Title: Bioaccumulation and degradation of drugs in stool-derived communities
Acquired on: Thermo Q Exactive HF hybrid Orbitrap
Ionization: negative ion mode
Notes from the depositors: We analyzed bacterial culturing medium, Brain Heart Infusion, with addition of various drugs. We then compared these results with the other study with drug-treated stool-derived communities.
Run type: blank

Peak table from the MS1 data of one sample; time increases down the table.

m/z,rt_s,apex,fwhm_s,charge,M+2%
148.918,77,3.9e4,14,-,-
164.016,77,3.8e4,7,-,-
140.996,77,3.6e4,5,-,-
162.998,77,3.5e4,5,-,-
162.017,77,3.4e4,16,-,-
237.015,77,3.4e4,2,-,-
215.051,77,3.3e4,12,-,-
294.831,77,3.1e4,4,-,-
331.002,77,2.7e4,2,-,-
137.024,78,8.7e4,16,-,-
223.908,78,5.1e4,39,-,-
163.897,78,4.5e4,13,-,-
421.012,78,3.9e4,3,-,-
292.203,78,3.8e4,5,-,-
417.037,78,3.8e4,44,-,-
315.009,78,3.6e4,6,-,-
159.939,78,3.4e4,2,-,-
451.022,78,3.4e4,2,-,-
609.558,78,3.3e4,9,-,-
108.045,78,3.3e4,18,-,-
164.996,78,3.1e4,3,-,-
187.002,78,3.1e4,3,-,-
82.953,78,2.9e4,3,-,-
174.964,78,2.8e4,7,-,-
132.923,78,6.5e4,30,-,-
201.077,78,3.2e4,3,-,-
329.005,78,3.1e4,8,-,-
83.024,78,2.6e4,2,-,-
384.846,78,2.6e4,7,-,-
169.086,78,2.5e4,1,-,-
91.000,78,2.2e4,2,-,-
445.032,78,5.3e4,25,-,-
202.997,78,3.1e4,2,-,-
383.051,78,2.7e4,4,-,-
391.022,78,2.6e4,2,-,-
199.097,78,2.4e4,2,-,-
375.028,79,2.8e4,3,-,-
114.933,79,4.9e4,38,-,-
349.030,79,3.6e4,5,-,-
357.037,79,2.5e4,2,-,-
80.916,79,3.1e4,9,-,-
126.019,79,3.0e4,6,-,-
229.072,79,2.3e4,4,-,-
199.002,79,3.7e4,7,-,-
209.085,79,3.5e4,4,-,-
425.025,79,3.5e4,4,-,-
427.022,79,3.0e4,3,-,-
61.978,79,3.0e4,15,-,-
265.851,79,2.8e4,4,-,-
158.987,79,2.8e4,2,-,-
234.158,79,2.2e4,2,-,-
119.024,80,3.0e4,6,-,-
139.000,80,2.9e4,3,-,-
409.031,80,2.7e4,4,-,-
265.989,80,2.6e4,1,-,-
373.031,80,2.4e4,2,-,-
112.040,80,2.2e4,2,-,-
127.003,80,2.5e4,5,-,-
178.904,80,2.4e4,3,-,-
191.928,81,3.8e4,4,-,-
142.992,81,2.7e4,4,-,-
411.028,81,2.4e4,4,-,-
150.055,81,6.9e4,8,-,-
215.056,81,3.9e4,14,-,-
353.005,81,3.3e4,11,-,-
82.040,81,3.2e4,5,-,-
152.035,81,3.1e4,2,-,-
175.018,81,3.1e4,2,-,-
278.188,81,3.1e4,4,-,-
298.943,81,2.9e4,4,-,-
137.986,81,2.7e4,10,-,-
365.008,81,2.7e4,2,-,-
185.006,81,2.5e4,4,-,-
199.887,81,2.4e4,6,-,-
200.092,81,2.3e4,2,-,-
255.822,81,2.6e5,34,-,-
257.819,81,2.5e5,34,-,-
315.833,81,1.2e5,35,-,-
317.023,81,5.9e4,44,-,-
273.891,81,4.1e4,21,-,-
295.041,81,3.5e4,14,-,-
178.993,81,3.4e4,2,-,-
187.002,81,2.8e4,5,-,-
473.283,81,2.8e4,4,-,-
145.013,82,9.4e4,19,-,-
94.980,82,7.0e4,51,-,-
199.805,82,5.9e4,32,-,-
375.845,82,3.5e4,14,-,-
94.029,82,3.4e4,8,-,-
125.005,82,2.9e4,5,-,-
317.830,82,9.5e4,33,-,-
187.038,82,4.0e4,8,-,-
435.028,82,3.9e4,33,-,-
148.021,82,3.5e4,28,-,-
347.016,82,3.5e4,9,-,-
296.999,82,3.3e4,4,-,-
139.000,82,3.0e4,2,-,-
61.996,82,2.8e4,5,-,-
124.954,82,2.7e4,3,-,-
104.953,82,2.6e4,7,-,-
92.927,83,4.3e4,14,-,-
283.001,83,4.3e4,3,-,-
265.989,83,3.0e4,6,-,-
247.082,83,2.7e4,3,-,-
153.016,83,2.5e4,4,-,-
102.931,83,2.5e4,2,-,-
300.028,83,2.1e4,2,-,-
295.021,83,4.5e4,39,-,-
248.999,83,4.2e4,5,-,-
357.000,83,3.5e4,23,-,-
122.975,83,3.0e4,2,-,-
292.204,83,3.0e4,2,-,-
324.993,83,2.9e4,4,-,-
158.987,83,2.7e4,1,-,-
99.925,83,1.2e5,45,-,-
116.920,83,1.2e5,38,-,-
233.971,83,6.3e4,38,-,-
170.944,83,4.9e4,41,-,-
121.010,83,3.6e4,20,-,-
399.046,83,3.1e4,7,-,-
145.930,83,3.0e4,3,-,-
202.997,83,3.0e4,4,-,-
164.996,83,2.9e4,3,-,-
109.029,83,2.9e4,6,-,-
395.015,83,2.8e4,3,-,-
102.019,83,3.9e4,11,-,-
142.928,83,3.6e4,14,-,-
299.033,83,3.6e4,7,-,-
113.008,84,1.1e5,2,-,-
201.124,84,3.6e4,4,-,-
359.033,84,3.3e4,4,-,-
198.018,84,3.2e4,5,-,-
377.044,84,3.1e4,5,-,-
379.022,84,3.1e4,7,-,-
365.007,84,3.0e4,3,-,-
355.003,84,2.8e4,2,-,-
265.851,84,2.5e4,1,-,-
119.946,84,4.6e4,31,-,-
289.029,84,3.5e4,3,-,-
143.034,84,3.0e4,5,-,-
381.036,84,3.0e4,5,-,-
359.016,84,2.9e4,9,-,-
86.024,84,2.4e4,2,-,-
451.039,85,3.7e4,14,-,-
218.988,85,3.6e4,10,-,-
233.024,85,3.3e4,2,-,-
118.924,85,3.1e4,10,-,-
407.034,85,2.9e4,7,-,-
361.031,85,2.8e4,3,-,-
357.037,85,2.7e4,2,-,-
409.050,85,2.6e4,3,-,-
451.022,85,2.4e4,5,-,-
447.028,85,4.2e4,31,-,-
196.022,85,3.7e4,6,-,-
447.134,85,3.4e4,2,-,-
83.024,85,2.6e4,2,-,-
182.006,85,2.5e4,3,-,-
345.018,85,4.4e4,11,-,-
305.005,85,4.4e4,38,-,-
181.011,85,3.3e4,3,-,-
397.013,85,3.3e4,8,-,-
155.012,85,5.5e4,56,-,-
118.040,85,4.3e4,19,-,-
285.037,85,4.0e4,38,-,-
467.034,85,3.6e4,2,-,-
463.022,85,3.3e4,5,-,-
185.865,85,2.6e4,2,-,-
431.016,86,4.2e4,25,-,-
247.020,86,3.8e4,5,-,-
190.932,86,3.1e4,3,-,-
388.841,86,3.0e4,8,-,-
94.029,86,3.0e4,5,-,-
331.002,86,2.8e4,4,-,-
403.021,86,4.5e4,59,-,-
387.010,86,4.2e4,9,-,-
192.992,86,3.5e4,6,-,-
175.018,86,2.9e4,2,-,-
198.954,86,2.5e4,4,-,-
265.011,86,5.0e4,45,-,-
162.998,86,3.7e4,10,-,-
473.283,86,3.7e4,4,-,-
329.006,86,3.5e4,7,-,-
124.954,86,3.1e4,4,-,-
329.025,86,2.7e4,2,-,-
309.019,86,2.6e4,6,-,-
311.015,86,4.4e4,50,-,-
120.056,86,3.1e4,2,-,-
455.015,86,2.9e4,4,-,-
245.023,86,2.9e4,2,-,-
112.003,86,2.8e4,7,-,-
294.830,86,2.7e4,2,-,-
98.938,87,5.7e4,36,-,-
405.017,87,4.8e4,40,-,-
130.957,87,4.2e4,13,-,-
117.918,87,3.8e4,9,-,-
327.027,87,3.5e4,25,-,-
389.006,87,3.3e4,8,-,-
215.877,87,3.0e4,11,-,-
122.975,87,2.7e4,3,-,-
112.040,87,2.4e4,3,-,-
